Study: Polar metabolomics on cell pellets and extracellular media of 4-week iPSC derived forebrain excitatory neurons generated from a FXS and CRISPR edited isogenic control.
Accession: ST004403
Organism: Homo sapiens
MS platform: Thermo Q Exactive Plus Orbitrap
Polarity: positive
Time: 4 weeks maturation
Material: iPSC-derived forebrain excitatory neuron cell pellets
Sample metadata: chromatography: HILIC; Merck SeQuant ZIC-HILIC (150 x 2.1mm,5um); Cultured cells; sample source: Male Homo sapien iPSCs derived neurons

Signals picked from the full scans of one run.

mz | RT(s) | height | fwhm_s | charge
788.614 | 125 | 3.6e6 | 28 | -
118.065 | 125 | 3.1e6 | 13 | -
97.065 | 125 | 2.6e6 | 26 | -
402.248 | 125 | 2.2e6 | 11 | 1
746.568 | 125 | 2.1e6 | 26 | -
113.060 | 125 | 1.9e6 | 11 | -
385.164 | 125 | 1.7e6 | 11 | 1
111.081 | 125 | 1.6e6 | 21 | -
318.191 | 125 | 1.6e6 | 11 | -
249.112 | 125 | 1.5e6 | 14 | -
281.102 | 125 | 1.5e6 | 8 | -
109.102 | 125 | 1.4e6 | 30 | -
648.416 | 125 | 1.3e6 | 13 | -
470.143 | 126 | 6.9e7 | 11 | 1
316.212 | 126 | 1.2e7 | 14 | 1
283.117 | 126 | 1.1e7 | 11 | 1
206.104 | 126 | 8.7e6 | 11 | 1
243.183 | 126 | 7.6e6 | 10 | 2
403.175 | 126 | 5.6e6 | 14 | 1
516.338 | 126 | 4.6e6 | 11 | 1
560.364 | 126 | 3.9e6 | 10 | 1
136.062 | 126 | 3.5e6 | 11 | -
420.201 | 126 | 2.9e6 | 11 | 1
91.055 | 126 | 2.6e6 | 13 | -
265.047 | 126 | 2.5e6 | 11 | -
298.186 | 126 | 2.5e6 | 13 | -
604.390 | 126 | 2.3e6 | 10 | 1
265.107 | 126 | 2.3e6 | 11 | -
448.233 | 126 | 2.0e6 | 21 | -
228.196 | 126 | 1.8e6 | 23 | -
327.159 | 126 | 1.6e6 | 13 | -
165.091 | 126 | 1.6e6 | 23 | -
269.138 | 126 | 1.6e6 | 20 | -
121.101 | 126 | 1.5e6 | 26 | -
123.117 | 126 | 1.4e6 | 18 | -
177.091 | 126 | 1.4e6 | 10 | -
344.185 | 126 | 1.3e6 | 16 | -
309.148 | 126 | 1.3e6 | 10 | -
328.233 | 127 | 9.1e6 | 11 | 1
428.285 | 127 | 7.8e6 | 10 | 1
472.311 | 127 | 7.0e6 | 10 | 1
384.259 | 127 | 6.5e6 | 10 | 1
254.160 | 127 | 3.4e6 | 13 | -
255.159 | 127 | 3.0e6 | 10 | -
548.347 | 127 | 1.7e6 | 11 | -
419.170 | 127 | 1.6e6 | 13 | 1
460.293 | 127 | 1.5e6 | 11 | 1
284.207 | 129 | 4.3e8 | 11 | 1
267.180 | 129 | 2.7e7 | 13 | 1
340.233 | 129 | 4.0e6 | 11 | 1
312.238 | 129 | 3.9e6 | 11 | 1
401.159 | 129 | 2.8e6 | 13 | 1
704.578 | 129 | 2.4e6 | 23 | -
191.128 | 129 | 2.2e6 | 11 | -
89.060 | 129 | 1.4e6 | 6 | -
240.180 | 130 | 8.0e8 | 11 | 1
223.154 | 130 | 1.8e8 | 11 | 1
103.076 | 130 | 4.1e7 | 21 | 1
147.102 | 130 | 2.0e7 | 14 | 1
268.212 | 130 | 1.8e7 | 11 | 1
241.178 | 130 | 3.2e6 | 11 | -
241.165 | 130 | 1.3e6 | 13 | -
731.606 | 132 | 2.2e6 | 26 | 1
703.575 | 133 | 4.3e6 | 23 | -
245.136 | 133 | 2.4e6 | 9 | -
608.385 | 133 | 1.5e6 | 8 | -
289.162 | 135 | 4.1e6 | 7 | -
305.136 | 135 | 3.5e6 | 7 | -
261.110 | 135 | 2.3e6 | 7 | -
217.122 | 135 | 1.9e6 | 26 | -
179.107 | 135 | 1.8e6 | 20 | -
789.619 | 135 | 1.3e6 | 31 | 1
115.076 | 135 | 1.3e6 | 26 | -
270.191 | 136 | 1.5e7 | 9 | 1
253.164 | 136 | 1.5e7 | 10 | 1
123.081 | 136 | 4.6e6 | 26 | -
496.340 | 136 | 3.7e6 | 10 | 1
161.096 | 136 | 2.8e6 | 20 | -
520.333 | 136 | 2.3e6 | 10 | 1
564.359 | 136 | 1.5e6 | 9 | -
133.086 | 137 | 4.1e6 | 10 | -
476.307 | 137 | 3.0e6 | 10 | 1
209.138 | 139 | 1.4e8 | 13 | 1
226.165 | 139 | 2.6e7 | 13 | 1
254.196 | 139 | 4.5e6 | 10 | 1
432.280 | 139 | 4.0e6 | 10 | 1
244.191 | 139 | 3.4e6 | 9 | -
177.112 | 139 | 2.1e6 | 21 | -
226.180 | 140 | 6.1e6 | 9 | 1
343.295 | 142 | 4.9e6 | 9 | 1
388.254 | 142 | 3.7e6 | 9 | 1
133.086 | 143 | 5.2e6 | 10 | 1
344.228 | 143 | 3.6e6 | 7 | -
165.112 | 144 | 5.8e7 | 10 | 1
182.139 | 144 | 1.0e7 | 10 | 1
302.196 | 144 | 8.3e6 | 6 | 1
89.060 | 144 | 3.5e6 | 16 | -
130.086 | 144 | 3.2e6 | 14 | -
558.248 | 144 | 2.9e6 | 6 | 1
300.202 | 144 | 2.8e6 | 7 | 1
283.175 | 144 | 2.5e6 | 7 | -
526.222 | 144 | 2.0e6 | 6 | 1
239.149 | 146 | 6.0e6 | 9 | 1
177.127 | 146 | 5.3e6 | 18 | 1
174.113 | 146 | 1.4e6 | 11 | -
369.352 | 146 | 1.3e6 | 7 | 1
400.102 | 147 | 2.8e7 | 11 | 1
195.123 | 147 | 6.6e6 | 19 | 1
163.112 | 147 | 1.6e6 | 14 | -
149.096 | 147 | 1.4e6 | 13 | -
156.138 | 147 | 1.4e6 | 16 | -
285.133 | 147 | 1.3e6 | 10 | 1
116.071 | 149 | 2.9e6 | 60 | -
307.115 | 149 | 2.2e6 | 13 | 1
88.076 | 150 | 4.0e6 | 41 | -
330.191 | 150 | 2.5e6 | 14 | 1
113.108 | 152 | 1.6e6 | 34 | -
72.081 | 152 | 1.4e6 | 47 | -
114.092 | 160 | 8.8e6 | 23 | 1
74.097 | 163 | 4.3e6 | 54 | -
104.107 | 163 | 3.9e6 | 57 | -
360.362 | 163 | 2.7e6 | 29 | 1
338.146 | 163 | 2.2e6 | 34 | 1
178.123 | 163 | 2.0e6 | 51 | -
97.077 | 163 | 1.3e6 | 29 | -
332.331 | 164 | 9.3e6 | 26 | 1
242.284 | 164 | 1.2e6 | 31 | 1
138.091 | 166 | 1.3e6 | 23 | -
79.022 | 172 | 9.9e6 | 6 | -
171.149 | 172 | 2.9e6 | 6 | -
151.097 | 172 | 2.3e6 | 27 | 1
79.022 | 176 | 2.0e7 | 7 | -
86.097 | 177 | 4.5e6 | 31 | -
224.114 | 179 | 1.2e7 | 27 | 1
81.018 | 180 | 2.1e6 | 9 | -
154.072 | 180 | 1.3e6 | 27 | 1
79.022 | 183 | 6.1e7 | 13 | -
123.056 | 183 | 4.9e6 | 11 | -
79.022 | 187 | 7.4e7 | 6 | 1
120.048 | 187 | 2.6e6 | 21 | -
73.077 | 187 | 1.5e6 | 36 | 1
116.071 | 189 | 2.3e6 | 9 | -
130.159 | 189 | 2.0e6 | 118 | -
80.025 | 189 | 1.7e6 | 21 | -
79.022 | 190 | 6.8e7 | 6 | 1
79.022 | 193 | 6.7e7 | 6 | -
123.056 | 194 | 6.1e6 | 16 | 1
86.097 | 194 | 3.8e6 | 54 | -
97.076 | 196 | 1.6e6 | 40 | -
167.093 | 196 | 1.3e6 | 6 | 1
202.180 | 199 | 5.3e6 | 19 | 1
88.076 | 202 | 4.0e6 | 26 | -
246.170 | 203 | 1.7e7 | 44 | 1
72.081 | 207 | 1.5e6 | 20 | -
74.097 | 210 | 4.3e6 | 36 | -
116.071 | 212 | 2.2e6 | 16 | -
79.022 | 213 | 1.1e7 | 10 | -
72.081 | 213 | 1.4e6 | 11 | -
104.107 | 214 | 2.7e6 | 27 | -
150.113 | 220 | 7.0e6 | 7 | -
170.081 | 222 | 2.0e7 | 20 | 1
152.071 | 222 | 2.7e6 | 20 | 1
130.159 | 226 | 1.8e6 | 6 | -
150.055 | 226 | 1.7e6 | 13 | -
123.056 | 226 | 1.4e6 | 20 | -
88.076 | 227 | 4.2e6 | 60 | -
116.071 | 227 | 2.4e6 | 10 | -
98.072 | 227 | 2.2e6 | 101 | -
168.066 | 227 | 1.9e6 | 20 | 1
226.119 | 227 | 1.7e6 | 54 | 1
112.087 | 227 | 1.4e6 | 26 | -
232.154 | 237 | 4.2e7 | 43 | 1
171.149 | 237 | 4.0e6 | 98 | -
116.071 | 237 | 2.2e6 | 17 | -
72.081 | 244 | 1.5e6 | 26 | -
112.087 | 244 | 1.5e6 | 27 | -
83.061 | 244 | 1.3e6 | 126 | -
268.104 | 244 | 1.3e6 | 24 | 1
150.113 | 250 | 3.4e7 | 13 | 1
151.116 | 250 | 2.3e6 | 14 | 1
132.102 | 250 | 1.7e6 | 19 | 1
97.076 | 252 | 2.1e6 | 64 | -
104.107 | 252 | 2.1e6 | 11 | -
72.081 | 252 | 1.7e6 | 7 | -
116.071 | 257 | 2.2e6 | 14 | -
104.107 | 257 | 1.9e6 | 14 | -
134.118 | 260 | 4.0e6 | 27 | 1
114.067 | 260 | 2.0e6 | 126 | -
113.108 | 260 | 1.8e6 | 80 | -
120.081 | 263 | 2.7e6 | 6 | -
136.062 | 266 | 2.0e6 | 21 | 1
305.124 | 267 | 1.5e6 | 40 | 1
220.118 | 269 | 2.8e7 | 44 | 1
114.067 | 270 | 5.6e6 | 10 | -
121.084 | 270 | 2.0e6 | 6 | -
104.107 | 270 | 1.8e6 | 37 | -
113.108 | 272 | 1.9e6 | 9 | -
212.103 | 272 | 1.6e6 | 38 | 1
242.100 | 273 | 4.5e6 | 26 | 1
114.067 | 274 | 6.7e6 | 7 | 1
149.060 | 277 | 1.5e6 | 7 | -
126.101 | 279 | 1.6e6 | 7 | -
218.139 | 280 | 4.2e7 | 31 | 1
79.022 | 280 | 3.4e6 | 30 | -
234.077 | 280 | 2.9e6 | 31 | -
72.081 | 280 | 1.7e6 | 30 | -
116.071 | 281 | 2.6e6 | 34 | -
97.077 | 281 | 1.9e6 | 20 | -
112.087 | 281 | 1.4e6 | 31 | -
91.055 | 283 | 1.5e6 | 8 | -
345.087 | 284 | 2.4e6 | 30 | 1
166.094 | 286 | 2.7e6 | 17 | -
120.085 | 286 | 1.4e6 | 18 | -
103.055 | 287 | 1.9e7 | 16 | 1
166.086 | 289 | 4.3e8 | 17 | 1
120.081 | 289 | 3.2e8 | 16 | 1
118.066 | 289 | 9.4e6 | 16 | 1
190.086 | 289 | 4.4e6 | 16 | -
149.060 | 289 | 4.1e6 | 16 | 1
126.101 | 289 | 4.0e6 | 14 | -
131.049 | 289 | 3.6e6 | 16 | 1
107.050 | 289 | 2.7e6 | 16 | 1
210.050 | 289 | 2.5e6 | 24 | 1
91.055 | 289 | 2.1e6 | 10 | 1
167.084 | 289 | 1.6e6 | 16 | -
144.081 | 290 | 1.3e7 | 13 | 1
172.106 | 290 | 6.3e6 | 14 | -
171.113 | 290 | 3.7e6 | 81 | 1
207.113 | 290 | 3.6e6 | 16 | 1
120.077 | 291 | 1.8e6 | 17 | -
159.028 | 291 | 1.7e6 | 13 | -
137.046 | 294 | 4.9e6 | 11 | 1
110.072 | 296 | 5.3e6 | 9 | -
124.087 | 296 | 2.5e6 | 10 | -
113.108 | 296 | 2.0e6 | 24 | -
72.081 | 296 | 1.9e6 | 16 | -
112.051 | 297 | 4.4e6 | 13 | 1
98.072 | 298 | 2.2e6 | 6 | -
88.076 | 300 | 6.9e6 | 31 | 1
74.097 | 300 | 6.4e6 | 14 | -
73.077 | 300 | 3.4e6 | 11 | 1
97.076 | 300 | 2.8e6 | 6 | 1
111.092 | 300 | 1.8e6 | 28 | 1
112.087 | 300 | 1.6e6 | 34 | -
139.098 | 300 | 1.4e6 | 14 | -
86.097 | 301 | 4.9e6 | 6 | -
124.087 | 301 | 4.6e6 | 6 | -
156.077 | 301 | 4.0e6 | 10 | -
72.081 | 301 | 1.7e6 | 21 | -
73.077 | 304 | 1.7e6 | 18 | -
97.076 | 306 | 1.9e6 | 24 | -
156.077 | 308 | 7.1e6 | 7 | -
83.061 | 308 | 1.9e6 | 25 | -
132.102 | 310 | 2.7e7 | 11 | 1
124.087 | 310 | 5.2e6 | 17 | 1
88.076 | 313 | 4.5e6 | 14 | -
74.097 | 314 | 7.1e6 | 20 | -
198.096 | 314 | 1.7e6 | 16 | -
98.072 | 314 | 1.6e6 | 31 | -
198.075 | 315 | 1.4e6 | 30 | -
95.061 | 317 | 1.8e6 | 40 | -
198.087 | 318 | 4.5e8 | 32 | 1
110.072 | 318 | 3.1e7 | 25 | 1
284.164 | 318 | 7.2e6 | 35 | 1
152.082 | 318 | 5.1e6 | 34 | 1
180.077 | 318 | 4.9e6 | 32 | -
199.085 | 318 | 4.6e6 | 30 | -
168.077 | 318 | 3.8e6 | 27 | -
83.061 | 318 | 2.8e6 | 14 | -
132.102 | 321 | 1.2e8 | 8 | 1
156.077 | 321 | 8.8e6 | 23 | 1
198.078 | 321 | 3.2e6 | 31 | -
437.190 | 321 | 2.5e6 | 31 | -
86.097 | 324 | 1.0e8 | 8 | 1
198.099 | 325 | 2.7e6 | 20 | -
132.107 | 325 | 1.4e6 | 6 | -
204.123 | 327 | 8.1e7 | 28 | 1
436.186 | 327 | 1.4e7 | 30 | -
118.087 | 327 | 7.7e6 | 11 | -
239.118 | 327 | 4.6e6 | 25 | -
198.080 | 327 | 2.8e6 | 31 | -
200.091 | 327 | 2.2e6 | 33 | -
88.076 | 328 | 3.1e6 | 6 | -
110.072 | 330 | 2.2e7 | 7 | -
715.303 | 330 | 2.9e6 | 27 | -
132.096 | 330 | 1.7e6 | 13 | -
132.097 | 331 | 1.7e6 | 11 | -
239.106 | 332 | 7.8e8 | 27 | 1
477.205 | 332 | 6.2e7 | 28 | 1
370.200 | 332 | 1.8e7 | 18 | 1
240.104 | 332 | 4.5e6 | 25 | -
92.111 | 332 | 1.4e6 | 28 | -
86.097 | 334 | 1.6e8 | 17 | 1
139.119 | 334 | 2.2e6 | 37 | -
132.102 | 335 | 2.9e8 | 18 | 1
118.087 | 335 | 1.1e7 | 20 | -
133.032 | 335 | 6.8e6 | 8 | -
173.129 | 335 | 3.2e6 | 18 | 1
131.118 | 335 | 2.1e6 | 30 | 1
72.081 | 338 | 1.3e6 | 7 | -
737.285 | 339 | 3.8e6 | 41 | 1
127.087 | 339 | 2.6e6 | 24 | -
139.050 | 339 | 2.4e6 | 6 | -
146.060 | 339 | 1.9e6 | 6 | -
166.107 | 339 | 1.9e6 | 8 | -
388.157 | 339 | 1.8e6 | 13 | 1
104.053 | 341 | 3.5e6 | 11 | -
150.058 | 342 | 3.2e7 | 16 | 1
130.159 | 342 | 1.3e7 | 8 | -
133.032 | 342 | 1.2e7 | 11 | 1
118.065 | 342 | 1.5e6 | 17 | 1
144.081 | 342 | 1.3e6 | 16 | 1
188.071 | 344 | 5.4e7 | 16 | 1
205.097 | 344 | 4.5e7 | 16 | 1
443.196 | 344 | 9.0e6 | 11 | 1
499.187 | 344 | 6.9e6 | 16 | 1
248.149 | 344 | 3.3e6 | 18 | 1
156.072 | 344 | 3.0e6 | 17 | -
113.108 | 344 | 2.3e6 | 49 | 1
131.118 | 344 | 1.7e6 | 10 | -
159.092 | 344 | 1.5e6 | 16 | 1
261.088 | 345 | 1.1e7 | 14 | 1
277.062 | 345 | 4.6e6 | 13 | 1
130.159 | 348 | 1.7e7 | 11 | 1
139.050 | 349 | 5.3e6 | 16 | 1
79.022 | 349 | 2.4e6 | 108 | -
131.118 | 355 | 1.5e6 | 16 | -
74.097 | 357 | 5.9e6 | 40 | -
113.108 | 357 | 2.3e6 | 16 | -
97.077 | 357 | 1.6e6 | 21 | -
73.077 | 357 | 1.4e6 | 29 | -
418.112 | 358 | 8.4e6 | 34 | 1
206.104 | 358 | 3.1e6 | 24 | 1
111.092 | 361 | 1.5e6 | 71 | -
98.072 | 361 | 1.5e6 | 46 | -
72.081 | 362 | 5.8e6 | 10 | -
127.050 | 362 | 5.3e6 | 7 | -
88.076 | 362 | 4.4e6 | 57 | -
171.149 | 362 | 3.0e6 | 55 | -
100.113 | 362 | 1.2e6 | 85 | -
72.081 | 367 | 1.7e7 | 6 | -
122.072 | 367 | 1.5e6 | 33 | -
86.097 | 368 | 4.2e6 | 30 | -
131.118 | 368 | 1.2e6 | 17 | -
127.050 | 369 | 9.4e6 | 14 | 1
113.108 | 369 | 2.4e6 | 9 | -
81.045 | 369 | 1.8e6 | 21 | 1
72.081 | 371 | 3.6e7 | 4 | -
116.071 | 371 | 1.0e7 | 6 | -
119.090 | 371 | 5.1e6 | 7 | -
222.116 | 374 | 6.5e6 | 23 | -
122.072 | 374 | 1.6e6 | 13 | 1
104.071 | 374 | 1.5e6 | 41 | -
162.050 | 374 | 1.3e6 | 13 | -
97.076 | 374 | 1.3e6 | 14 | -
72.081 | 375 | 6.3e7 | 6 | -
123.103 | 375 | 1.3e6 | 16 | -
118.086 | 377 | 1.5e8 | 17 | 1
70.066 | 377 | 8.1e6 | 6 | -
159.113 | 377 | 2.2e6 | 17 | 1
116.071 | 378 | 4.1e8 | 6 | -
72.081 | 378 | 5.9e7 | 13 | 1
129.102 | 378 | 1.8e6 | 23 | 1
70.066 | 379 | 2.9e7 | 4 | -
118.083 | 381 | 1.5e6 | 11 | 1
74.097 | 385 | 5.4e6 | 18 | -
116.057 | 385 | 2.3e6 | 14 | -
116.030 | 385 | 1.2e6 | 10 | -
71.069 | 386 | 5.7e6 | 8 | -
117.068 | 386 | 5.4e6 | 7 | 1
160.035 | 388 | 3.8e6 | 26 | -
116.071 | 389 | 1.6e9 | 11 | 1
138.053 | 389 | 3.3e6 | 23 | -
369.169 | 389 | 1.3e6 | 17 | -
70.066 | 392 | 9.3e7 | 17 | -
116.067 | 392 | 1.3e7 | 21 | -
157.097 | 392 | 9.9e6 | 24 | 1
116.111 | 392 | 2.3e6 | 11 | -
192.576 | 392 | 1.3e6 | 18 | -
310.107 | 392 | 1.3e6 | 21 | -
116.075 | 394 | 1.2e7 | 24 | -
117.068 | 394 | 6.5e6 | 14 | 1
368.167 | 394 | 4.9e6 | 18 | -
116.058 | 394 | 2.2e6 | 23 | -
116.074 | 395 | 9.7e6 | 23 | -
116.078 | 395 | 3.2e6 | 21 | -
337.179 | 395 | 2.1e6 | 34 | 1
116.062 | 396 | 4.7e6 | 7 | -
118.077 | 396 | 2.5e6 | 16 | -
116.031 | 396 | 2.3e6 | 18 | -
116.067 | 398 | 1.5e7 | 17 | 1
118.075 | 398 | 8.0e6 | 16 | -
117.077 | 398 | 1.7e6 | 24 | -
244.098 | 398 | 1.4e6 | 31 | -
70.066 | 399 | 8.7e7 | 11 | 1
121.088 | 399 | 4.0e6 | 24 | -
136.076 | 399 | 2.9e6 | 18 | -
117.077 | 399 | 1.7e6 | 10 | -
117.068 | 401 | 6.4e6 | 13 | -
116.080 | 401 | 4.5e6 | 11 | -
